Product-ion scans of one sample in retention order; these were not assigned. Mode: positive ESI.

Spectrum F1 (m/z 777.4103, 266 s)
[
197.126|100.0
268.166|33.1
293.112|37.3
367.225|44.5
369.218|55.2
450.276|31.2
497.259|37.1
596.331|52.2
678.345|71.2
777.414|89.1
]

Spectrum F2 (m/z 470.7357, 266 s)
[
116.037|18.6
133.060|100.0
181.102|12.8
322.112|12.3
325.194|16.6
375.296|13.0
381.251|14.8
390.139|12.1
422.242|29.5
443.258|13.0
]

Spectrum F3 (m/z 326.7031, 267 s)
[
116.072|14.0
120.081|100.0
121.083|12.2
129.103|33.4
136.077|10.8
147.078|15.0
226.158|17.9
244.128|25.2
246.860|13.4
264.880|12.7
]

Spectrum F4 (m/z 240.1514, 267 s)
[
95.061|12.5
110.071|100.0
112.959|12.0
116.071|18.1
122.069|14.5
130.966|13.6
166.060|26.0
178.136|73.7
223.156|25.9
234.121|20.8
]

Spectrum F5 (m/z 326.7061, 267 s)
[
116.072|28.6
120.080|100.0
129.103|28.4
136.075|15.9
147.076|16.4
169.132|16.4
226.151|13.2
244.129|23.7
246.861|17.7
285.291|13.2
]

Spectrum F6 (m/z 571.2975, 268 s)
[
147.077|6.5
243.155|6.4
245.114|100.0
246.117|15.2
261.128|9.8
351.191|10.3
376.189|8.7
399.707|6.6
440.233|7.5
526.222|6.2
]

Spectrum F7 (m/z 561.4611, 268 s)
[
101.074|29.8
102.056|36.1
130.051|39.4
147.076|100.0
211.146|17.7
221.092|20.2
386.086|18.2
431.227|18.8
438.724|16.9
505.227|16.5
]

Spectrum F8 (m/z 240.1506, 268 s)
[
95.061|4.3
110.071|100.0
116.070|20.8
138.064|8.3
166.060|17.2
178.135|30.2
179.131|4.2
223.155|20.5
224.157|5.6
234.123|10.3
]

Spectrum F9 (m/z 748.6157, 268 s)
[
130.051|18.1
147.076|100.0
148.082|13.0
243.142|13.3
260.159|19.3
641.497|7.0
715.651|13.6
715.966|9.1
716.303|7.8
718.357|6.6
]

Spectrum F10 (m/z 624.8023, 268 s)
[
129.104|13.6
147.076|36.5
203.102|76.4
204.104|13.8
244.094|49.0
261.116|100.0
262.122|12.2
417.210|28.3
497.236|21.4
530.294|14.0
]

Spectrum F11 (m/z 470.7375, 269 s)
[
102.054|27.5
133.061|100.0
183.147|21.3
189.081|19.9
212.104|18.5
219.074|13.4
244.092|24.6
245.083|14.1
256.092|12.3
309.177|15.0
]

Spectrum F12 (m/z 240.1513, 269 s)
[
95.061|9.9
110.072|100.0
111.074|8.1
116.071|16.4
138.065|5.7
166.061|20.4
178.135|30.2
179.136|5.1
223.156|31.7
234.122|16.1
]

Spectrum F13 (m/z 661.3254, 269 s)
[
169.133|12.1
191.082|26.1
199.110|15.4
233.137|31.8
292.131|13.6
356.128|100.0
357.134|20.4
374.142|15.5
441.222|24.5
462.230|13.6
]

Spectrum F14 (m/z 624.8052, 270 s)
[
147.076|50.5
157.099|11.4
203.105|62.9
243.107|15.8
244.094|28.6
261.120|100.0
400.183|19.1
417.214|20.3
448.219|12.9
497.228|21.7
]

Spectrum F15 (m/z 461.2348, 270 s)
[
116.071|55.4
120.080|100.0
129.102|22.0
153.117|24.2
171.112|86.7
181.097|20.8
199.104|79.8
217.138|54.5
245.128|48.8
346.190|23.4
]

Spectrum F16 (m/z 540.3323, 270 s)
[
116.070|11.0
136.079|9.4
183.148|44.7
211.145|35.1
212.146|10.5
233.150|8.8
308.200|7.9
330.206|17.1
427.255|100.0
428.254|18.2
]

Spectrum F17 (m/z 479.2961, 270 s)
[
110.070|17.2
116.070|26.2
166.058|40.4
178.131|14.4
223.154|43.4
234.129|28.4
235.121|17.0
251.149|100.0
252.158|23.8
364.242|22.4
]

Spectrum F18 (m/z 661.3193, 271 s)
[
169.133|9.2
191.080|18.7
209.091|9.6
233.131|19.3
292.124|9.3
356.126|100.0
357.132|20.9
377.220|9.0
441.226|25.0
526.236|8.9
]

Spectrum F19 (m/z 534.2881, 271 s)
[
102.053|6.4
116.072|15.5
181.097|11.0
184.149|5.6
209.093|7.6
213.123|100.0
214.124|14.3
279.056|5.3
318.157|5.9
398.998|6.2
]

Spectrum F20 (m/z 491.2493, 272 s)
[
156.075|15.1
166.091|16.6
183.151|21.2
199.107|99.2
201.121|14.8
211.146|23.6
227.104|100.0
233.131|18.2
261.121|23.8
279.135|20.9
]

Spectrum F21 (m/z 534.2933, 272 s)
[
102.055|6.7
110.068|5.8
115.094|6.3
116.073|10.4
209.091|5.5
211.145|10.2
213.123|100.0
213.153|11.9
214.126|22.1
435.387|5.3
]

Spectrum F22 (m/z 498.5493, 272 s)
[
187.111|64.1
215.103|100.0
314.162|51.3
326.192|33.5
386.729|42.6
387.207|54.6
466.235|45.5
489.191|39.3
496.283|43.8
496.320|59.1
]

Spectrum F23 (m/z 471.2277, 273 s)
[
102.056|65.9
134.047|100.0
199.070|43.4
212.102|30.1
227.070|25.3
245.079|54.6
325.186|38.3
354.147|33.8
389.139|26.0
422.236|43.4
]

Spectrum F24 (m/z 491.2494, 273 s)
[
116.072|20.6
136.076|20.6
166.089|30.4
183.150|26.9
199.108|91.6
201.119|24.5
211.144|31.7
227.103|100.0
233.130|30.6
261.122|19.2
]

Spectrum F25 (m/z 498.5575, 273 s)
[
187.108|100.0
212.107|30.0
215.104|87.0
387.217|63.5
431.674|37.6
431.717|43.7
441.753|32.8
460.254|45.4
466.568|55.3
489.173|32.1
]

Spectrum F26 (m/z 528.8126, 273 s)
[
116.072|13.5
173.127|16.4
223.118|14.3
279.134|100.0
279.175|32.9
280.132|19.8
375.746|19.4
391.202|16.1
424.272|18.9
528.809|68.6
]

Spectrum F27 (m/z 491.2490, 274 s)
[
136.077|17.2
166.088|18.0
183.152|18.3
199.107|100.0
200.110|17.8
201.124|16.7
211.145|19.5
227.103|98.1
233.128|31.8
261.124|15.7
]

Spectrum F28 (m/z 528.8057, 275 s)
[
213.126|11.6
279.133|100.0
360.061|7.7
376.237|9.9
382.224|7.8
388.709|8.2
424.774|13.1
438.275|12.3
438.778|8.0
528.810|36.1
]

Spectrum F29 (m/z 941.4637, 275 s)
[
211.141|36.2
325.186|34.7
405.210|31.0
454.223|24.0
535.326|44.7
567.309|33.5
592.335|34.4
617.276|100.0
731.333|28.6
941.471|91.1
]

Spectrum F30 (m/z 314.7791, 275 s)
[
102.054|90.8
130.050|54.6
130.061|55.3
151.951|48.0
159.092|62.5
181.096|66.5
209.104|63.8
223.067|57.9
276.105|52.6
298.123|100.0
]

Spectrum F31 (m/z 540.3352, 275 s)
[
183.148|78.6
184.150|13.7
211.146|63.4
212.148|12.2
227.099|14.1
308.202|19.2
312.197|13.1
330.207|35.5
427.251|100.0
428.253|30.6
]

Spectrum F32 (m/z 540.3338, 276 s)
[
98.060|16.0
126.055|17.2
155.095|10.3
183.149|55.6
184.154|10.8
211.144|72.8
326.229|11.1
330.200|32.9
427.260|100.0
428.259|35.9
]

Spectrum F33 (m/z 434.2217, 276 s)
[
102.053|16.7
110.071|23.1
116.071|42.5
120.080|19.7
129.099|51.2
130.055|27.2
148.057|21.9
169.098|44.5
263.135|100.0
264.147|46.3
]

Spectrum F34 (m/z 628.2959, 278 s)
[
102.057|11.4
129.101|27.5
148.064|26.6
157.098|13.0
214.118|12.8
245.076|32.4
262.103|100.0
272.123|11.9
497.233|19.8
498.243|11.4
]

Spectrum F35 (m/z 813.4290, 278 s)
[
101.071|34.3
211.142|44.2
339.205|39.5
355.164|59.3
454.238|56.0
468.247|72.0
539.317|24.7
567.317|100.0
568.316|45.5
700.358|23.8
]

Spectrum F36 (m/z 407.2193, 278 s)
[
101.071|22.0
116.033|42.3
129.103|39.7
134.043|100.0
168.075|22.8
183.157|28.3
226.122|74.6
270.162|27.5
339.210|30.2
355.162|59.0
]

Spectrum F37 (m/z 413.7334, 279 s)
[
116.070|65.0
120.078|10.4
127.084|70.0
155.081|100.0
217.133|12.6
245.124|11.2
263.146|10.0
302.147|16.1
313.683|11.0
342.194|12.7
]

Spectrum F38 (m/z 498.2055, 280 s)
[
102.053|52.9
211.144|34.6
368.138|58.4
424.687|70.2
425.179|88.3
425.687|47.3
441.669|99.0
442.164|40.4
489.683|46.5
498.208|100.0
]

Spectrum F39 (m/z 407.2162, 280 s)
[
101.069|37.5
116.036|35.2
134.049|100.0
226.117|74.7
241.081|31.1
258.104|42.7
339.206|41.8
349.187|47.0
355.158|55.3
357.172|46.1
]

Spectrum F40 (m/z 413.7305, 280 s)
[
113.059|24.9
116.069|56.7
120.079|30.6
127.087|28.7
155.081|100.0
274.156|18.1
302.154|24.0
313.691|11.6
335.024|10.1
342.194|16.7
]

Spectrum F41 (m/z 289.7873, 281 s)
[
98.059|18.3
110.071|100.0
115.962|38.4
116.070|59.7
134.045|20.7
159.966|24.2
209.941|32.8
223.153|28.8
251.149|33.4
252.054|25.8
]

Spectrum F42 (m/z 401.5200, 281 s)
[
120.084|22.7
130.065|20.8
152.042|20.5
315.821|70.0
316.150|48.4
316.819|31.6
375.166|25.1
376.170|21.4
395.844|100.0
396.176|47.6
]

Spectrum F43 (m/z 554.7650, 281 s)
[
110.069|15.1
185.093|19.7
185.171|15.6
203.079|30.1
213.125|27.6
221.091|100.0
245.121|25.1
323.171|16.8
330.149|15.2
431.222|15.4
]

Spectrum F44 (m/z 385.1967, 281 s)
[
95.050|15.3
113.061|100.0
114.058|13.3
131.080|38.5
153.099|9.1
164.083|10.2
169.130|11.1
173.094|25.5
251.149|9.3
317.069|11.5
]

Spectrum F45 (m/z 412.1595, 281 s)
[
113.060|100.0
116.070|73.3
127.089|23.7
240.154|13.7
263.138|16.9
287.184|15.5
313.709|14.2
342.201|27.3
342.698|28.4
382.757|12.5
]

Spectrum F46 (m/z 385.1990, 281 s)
[
95.048|31.3
110.069|13.3
113.060|100.0
114.058|19.0
116.071|13.2
129.102|15.2
131.081|59.9
155.081|16.9
169.135|10.0
173.090|37.0
]

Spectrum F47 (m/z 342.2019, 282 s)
[
132.102|39.5
138.091|35.9
183.112|100.0
184.116|18.0
195.127|15.5
257.028|17.7
271.050|16.6
295.866|14.9
299.048|28.6
317.057|24.0
]

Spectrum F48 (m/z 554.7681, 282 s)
[
129.101|18.1
175.084|23.9
183.146|21.8
203.085|41.5
213.122|25.5
221.091|100.0
325.660|19.4
431.229|18.6
537.760|21.5
538.276|21.2
]

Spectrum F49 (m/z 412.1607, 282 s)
[
113.062|95.0
114.060|17.0
116.071|100.0
120.084|15.6
127.087|16.7
155.078|25.5
240.154|23.4
263.137|15.9
342.198|51.4
410.242|15.3
]

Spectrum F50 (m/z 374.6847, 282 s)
[
116.070|100.0
120.083|24.6
129.101|10.0
130.047|9.8
203.158|10.9
217.131|9.7
226.159|12.6
245.123|12.8
301.186|10.1
335.018|15.0
]

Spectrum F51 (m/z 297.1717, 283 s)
[
110.071|100.0
116.070|70.3
141.102|27.1
166.055|23.3
223.149|41.3
229.157|27.1
234.124|29.5
251.151|48.5
257.250|25.2
261.131|31.2
]

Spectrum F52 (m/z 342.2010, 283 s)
[
116.069|19.0
120.080|16.3
132.101|51.4
138.090|26.5
183.112|100.0
197.100|15.9
197.126|15.9
231.167|15.9
299.046|23.4
317.056|36.9
]

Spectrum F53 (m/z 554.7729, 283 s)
[
175.084|33.6
183.146|11.9
201.122|12.4
203.081|26.9
211.149|13.4
213.119|17.6
221.093|100.0
244.138|19.6
245.107|16.6
431.238|30.4
]

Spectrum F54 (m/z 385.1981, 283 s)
[
95.052|15.1
113.059|100.0
114.058|18.8
116.072|9.6
120.077|9.3
131.082|44.3
132.085|9.4
173.092|24.2
258.108|10.2
263.159|10.2
]

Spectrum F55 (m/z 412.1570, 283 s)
[
113.060|100.0
114.064|11.1
116.071|36.5
127.083|12.9
155.081|12.6
156.085|14.0
252.134|16.0
263.135|13.5
342.246|12.1
363.104|12.8
]

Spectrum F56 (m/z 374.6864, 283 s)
[
101.068|12.6
116.070|100.0
120.084|22.0
129.105|22.4
199.111|13.2
217.128|16.8
223.105|15.9
233.103|14.3
240.133|13.2
296.169|17.2
]

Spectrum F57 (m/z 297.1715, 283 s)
[
110.071|100.0
116.071|79.8
166.064|28.7
192.077|21.7
223.156|35.4
233.138|37.5
234.126|29.6
234.152|22.8
251.146|40.6
261.140|23.0
]

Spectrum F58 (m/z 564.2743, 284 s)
[
129.102|100.0
134.045|54.5
148.062|30.3
157.100|68.0
229.156|76.2
233.110|56.9
262.102|61.8
263.142|30.3
448.217|32.5
497.228|42.6
]

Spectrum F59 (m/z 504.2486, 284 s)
[
110.073|55.8
120.082|100.0
209.096|44.2
271.101|62.8
272.101|30.5
318.162|83.2
318.661|69.7
495.239|40.6
495.786|27.7
496.254|32.3
]

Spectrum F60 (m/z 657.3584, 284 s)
[
171.117|38.7
183.150|79.8
199.108|29.7
211.143|100.0
217.134|28.2
245.115|62.9
280.162|24.0
391.230|24.0
447.223|32.1
544.272|93.2
]

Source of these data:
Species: Penicillium solitum
Instrument: compact
Preparation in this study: Cultures grown on Cheese Curd Agar, extracted with acetonitrile, analysed by LC-MS/MS on a Bruker compact instrument.
Study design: Wild type and laeA regulator mutant Penicillium solitum were grown on cheese curd agar and extracted with acetonitrile. The design compares the secondary metabolite profiles of the mutant with wild type, with an uninoculated agar control.
Medium: Cheese Curd Agar
Genotype: wild type
Method: LC-MS/MS, Bruker compact
Extract: acetonitrile
Data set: 20200304 WT laeA P.solitum extracts
Repository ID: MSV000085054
